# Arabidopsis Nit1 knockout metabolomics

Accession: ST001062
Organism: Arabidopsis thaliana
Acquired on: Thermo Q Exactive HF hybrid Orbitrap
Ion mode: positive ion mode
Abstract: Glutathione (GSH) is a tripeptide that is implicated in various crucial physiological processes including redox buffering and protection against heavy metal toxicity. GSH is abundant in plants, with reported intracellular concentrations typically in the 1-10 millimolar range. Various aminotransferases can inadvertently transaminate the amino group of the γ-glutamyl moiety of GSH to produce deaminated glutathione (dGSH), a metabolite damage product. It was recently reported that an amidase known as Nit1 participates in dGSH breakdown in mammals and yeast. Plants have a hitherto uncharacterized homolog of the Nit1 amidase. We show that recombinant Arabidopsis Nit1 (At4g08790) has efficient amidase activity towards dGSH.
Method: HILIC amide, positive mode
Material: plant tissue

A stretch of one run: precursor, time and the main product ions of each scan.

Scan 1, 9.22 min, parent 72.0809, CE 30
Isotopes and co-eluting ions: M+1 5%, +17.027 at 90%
55.0546 <1> 72.0808 <100>

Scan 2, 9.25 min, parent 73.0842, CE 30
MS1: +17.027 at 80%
56.0578 <1> 73.0842 <100>

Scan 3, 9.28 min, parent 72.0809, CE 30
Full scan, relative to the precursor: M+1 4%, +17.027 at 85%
55.0546 <1> 72.0809 <100>

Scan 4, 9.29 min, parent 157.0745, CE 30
84.0637 <2> 94.0483 <1> 95.0603 <1> 96.0638 <6> 110.0714 <26> 111.0751 <100>

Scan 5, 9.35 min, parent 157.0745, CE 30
84.0638 <2> 94.0482 <1> 95.0604 <2> 96.0637 <7> 110.0714 <24> 111.0751 <100>

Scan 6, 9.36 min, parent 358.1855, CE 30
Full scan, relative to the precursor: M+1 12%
86.0965 <3> 125.0000 <1> 175.1191 <7> 184.0734 <100> 358.1855 <2>

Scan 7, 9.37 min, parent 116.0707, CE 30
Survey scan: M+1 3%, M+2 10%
70.0653 <100> 116.0707 <29>

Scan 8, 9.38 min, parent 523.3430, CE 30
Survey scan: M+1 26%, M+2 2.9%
60.0559 <1> 175.1191 <100> 349.2310 <4>

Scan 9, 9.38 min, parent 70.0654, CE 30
68.0498 <2> 70.0653 <100>

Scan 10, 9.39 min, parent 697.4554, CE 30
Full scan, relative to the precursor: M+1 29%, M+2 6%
175.1191 <100> 349.2309 <26>

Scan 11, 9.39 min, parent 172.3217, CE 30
56.8766 <82> 74.0545 <81> 78.8807 <79> 82.2135 <78> 110.7112 <92> 112.5774 <100> 119.1837 <73> 146.1053 <90> 162.3338 <100>

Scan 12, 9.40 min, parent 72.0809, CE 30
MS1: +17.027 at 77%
55.0546 <2> 72.0809 <100>

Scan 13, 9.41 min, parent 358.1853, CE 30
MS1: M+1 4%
86.0965 <3> 125.0000 <1> 175.1191 <7> 184.0735 <100> 358.1854 <3>

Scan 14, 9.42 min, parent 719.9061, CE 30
581.9396 <99> 693.5138 <100>

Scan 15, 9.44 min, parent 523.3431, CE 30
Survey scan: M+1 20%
60.0559 <1> 116.0705 <1> 175.1191 <100> 349.2312 <3>

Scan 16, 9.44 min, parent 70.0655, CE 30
68.0496 <2> 70.0653 <100>

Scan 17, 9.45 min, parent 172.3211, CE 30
50.9632 <85> 55.0056 <90> 72.0808 <93> 84.0447 <100>

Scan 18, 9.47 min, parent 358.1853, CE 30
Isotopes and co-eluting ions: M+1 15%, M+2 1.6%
86.0966 <3> 175.1192 <7> 184.0735 <100> 358.1853 <2>

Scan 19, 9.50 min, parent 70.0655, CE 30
68.0497 <2> 70.0653 <100>

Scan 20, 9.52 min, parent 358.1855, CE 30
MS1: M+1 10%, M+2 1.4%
86.0965 <3> 125.0000 <1> 175.1192 <7> 184.0735 <100> 358.1846 <2>

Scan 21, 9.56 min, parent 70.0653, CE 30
68.0497 <2> 70.0653 <100>

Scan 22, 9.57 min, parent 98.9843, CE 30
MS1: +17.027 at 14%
71.0607 <1> 98.9843 <100>

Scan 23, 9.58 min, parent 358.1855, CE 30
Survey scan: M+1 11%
86.0965 <3> 124.9996 <1> 175.1192 <7> 184.0735 <100> 358.1845 <2>

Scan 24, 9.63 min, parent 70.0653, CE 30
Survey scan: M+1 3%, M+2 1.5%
68.0496 <2> 70.0653 <100>

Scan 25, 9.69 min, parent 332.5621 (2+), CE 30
97.0285 <14> 106.0287 <3> 123.0553 <100> 124.0590 <3> 136.0619 <73> 137.0664 <2> 232.0831 <5> 348.0704 <7> 428.0369 <12>

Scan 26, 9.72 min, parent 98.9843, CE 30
98.9843 <100> 99.0441 <1> 99.0553 <1>

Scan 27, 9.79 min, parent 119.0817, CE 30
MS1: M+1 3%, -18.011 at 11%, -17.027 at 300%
55.0544 <3> 56.0498 <55> 59.0687 <2> 60.0766 <4> 91.0542 <4> 96.0518 <2> 102.0551 <100>

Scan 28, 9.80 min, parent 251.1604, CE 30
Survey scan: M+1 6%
70.0653 <79> 71.0606 <33> 72.0809 <100> 75.0554 <3> 84.0808 <3> 88.0393 <5> 88.0757 <3> 88.0874 <20> 89.1075 <3> 97.9172 <3> 100.0509 <3> 115.0869 <13> 116.0703 <6> 122.0270 <3> 127.0868 <5> 129.9883 <3> 155.0816 <4> 158.0926 <5> 169.1083 <3> 172.1077 <5> 179.1159 <6> 187.0257 <13> 197.1040 <11> 198.1126 <32> 203.1511 <15> 205.0375 <3> 215.1394 <31> 216.1231 <41> 233.1499 <27> 234.1341 <15>

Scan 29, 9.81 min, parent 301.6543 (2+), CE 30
70.0653 <18> 84.0807 <11> 87.0554 <73> 99.0553 <6> 112.0870 <6> 112.1122 <49> 114.0550 <14> 115.0503 <100> 115.0867 <5> 127.0504 <21> 128.0704 <5> 129.0657 <5> 129.1387 <85> 140.0343 <52> 152.0706 <29> 158.0812 <21> 164.0705 <6> 172.0716 <15> 187.6111 <19> 215.1142 <6> 216.1219 <24> 217.9868 <4> 227.1392 <38> 229.0931 <5> 244.6323 <19> 273.0907 <35> 273.1426 <8> 285.0896 <10> 292.6491 <14> 317.1934 <20> 374.2151 <54> 375.2176 <5> 431.2372 <41> 432.2413 <4> 488.2585 <35> 489.2598 <4>

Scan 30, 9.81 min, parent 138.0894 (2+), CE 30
55.0183 <2> 57.0339 <6> 60.0561 <5> 69.0337 <15> 70.0653 <12> 72.0683 <100> 72.5703 <3> 73.0284 <5> 73.0636 <2> 81.0335 <2> 84.0808 <27> 85.0283 <2> 85.0763 <5> 86.0657 <7> 86.0713 <7> 93.0735 <8> 96.0444 <6> 97.0286 <9> 97.0762 <5> 98.0662 <2> 98.0966 <3> 99.0737 <2> 99.0913 <2> 105.0735 <2> 110.0601 <3> 111.0736 <3> 112.0394 <7> 114.0915 <6> 114.1026 <17> 126.0916 <2> 131.1293 <6> 138.0912 <5> 143.0574 <2> 143.1290 <2> 150.0919 <3> 218.2566 <2>

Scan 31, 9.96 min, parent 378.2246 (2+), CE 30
70.0653 <20> 84.0445 <3> 84.0809 <2> 102.0554 <3> 112.0867 <2> 116.0703 <1> 181.0970 <1> 203.1030 <5> 209.0920 <1> 212.6550 <1> 245.6610 <2> 259.6571 <2> 263.1794 <1> 268.1721 <1> 270.1873 <7> 277.1765 <3> 282.7027 <1> 285.2283 <1> 286.1813 <1> 304.6964 <1> 305.1911 <2> 313.7030 <24> 314.2036 <5> 325.7040 <2> 334.7089 <9> 335.2097 <2> 339.6929 <2> 347.2232 <1> 369.2191 <8> 369.7166 <2> 378.2244 <100> 382.2805 <1> 396.2593 <1> 407.2766 <1> 490.3163 <3> 518.3065 <2>

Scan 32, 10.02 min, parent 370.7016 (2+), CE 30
70.0655 <7> 84.0809 <54> 86.0598 <4> 127.0865 <7> 128.0709 <2> 129.1023 <17> 130.0865 <2> 189.1598 <8> 217.5756 <4> 220.6474 <42> 221.1488 <6> 231.6583 <6> 240.1348 <2> 244.9489 <2> 245.6553 <24> 248.1396 <13> 249.9541 <2> 254.1684 <81> 254.6707 <13> 266.1502 <6> 267.1772 <7> 267.9650 <14> 276.1818 <6> 283.1768 <7> 284.6948 <66> 285.1956 <12> 286.2129 <65> 287.2162 <5> 293.6999 <6> 337.9377 <2> 347.9228 <4> 362.1902 <4> 370.7019 <100> 381.2146 <7> 397.2456 <16> 440.2899 <9>

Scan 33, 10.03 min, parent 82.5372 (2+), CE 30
50.5165 <1> 55.0546 <1> 56.0498 <1> 59.5214 <2> 62.0242 <8> 71.0293 <100> 71.5300 <13> 80.0344 <28> 80.5354 <4> 100.0245 <9> 118.0352 <3>

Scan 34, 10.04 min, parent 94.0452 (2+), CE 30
54.5602 <1> 62.0242 <8> 62.7006 <1> 69.4806 <2> 71.0292 <100> 71.0729 <2> 71.5298 <12> 79.3764 <2> 80.0344 <21> 80.5352 <2> 82.0136 <2> 100.0245 <3> 137.6544 <2>

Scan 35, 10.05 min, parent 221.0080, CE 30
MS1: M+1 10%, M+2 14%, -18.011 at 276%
50.9948 <2> 82.0140 <5> 100.0244 <16> 100.0832 <2> 118.0351 <11> 136.0455 <3> 165.1302 <2> 166.1420 <3> 166.1573 <3> 179.9812 <57> 185.0794 <2> 197.9918 <100> 202.9990 <3> 215.9984 <4> 216.0208 <17> 221.0049 <5>

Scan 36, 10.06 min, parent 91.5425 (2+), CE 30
51.1155 <73> 60.6929 <100> 61.3232 <87> 66.1137 <76> 67.9239 <85>

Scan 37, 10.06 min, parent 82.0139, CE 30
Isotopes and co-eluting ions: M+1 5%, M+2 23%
58.9981 <1> 62.0241 <7> 71.0292 <100> 77.0085 <1> 80.0344 <24> 82.0137 <2>

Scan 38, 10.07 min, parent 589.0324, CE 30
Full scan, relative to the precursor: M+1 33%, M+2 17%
70.0288 <1> 97.0285 <6> 148.0395 <3> 234.9851 <2> 236.9412 <14> 250.9913 <3> 254.9519 <7> 269.0021 <5> 272.9411 <2> 278.9525 <2> 286.9571 <1> 290.9515 <2> 296.9403 <3> 304.0076 <2> 312.9472 <14> 314.9517 <28> 329.0014 <3> 330.9578 <69> 332.9622 <14> 347.0126 <2> 362.9736 <2> 365.0233 <10> 365.9641 <1> 379.0286 <1> 380.9834 <8> 383.9723 <2> 426.9790 <6> 444.9895 <100> 458.9932 <3> 462.9989 <1> 468.0064 <1> 477.0038 <2> 589.0316 <6>

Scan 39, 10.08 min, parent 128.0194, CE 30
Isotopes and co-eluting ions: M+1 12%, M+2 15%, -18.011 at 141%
53.1648 <100> 58.5595 <98> 62.4788 <84> 77.7079 <85> 103.3027 <82> 116.7190 <92>

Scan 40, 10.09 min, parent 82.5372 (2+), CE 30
50.8971 <4> 56.0497 <4> 69.6559 <3> 71.0292 <100> 71.5297 <6> 74.8368 <3> 80.0345 <17> 80.5352 <3> 80.9966 <4> 91.0499 <3> 100.0247 <6> 103.5992 <4> 118.0683 <3> 129.7830 <3> 130.3031 <4> 149.8601 <3> 153.2805 <3>
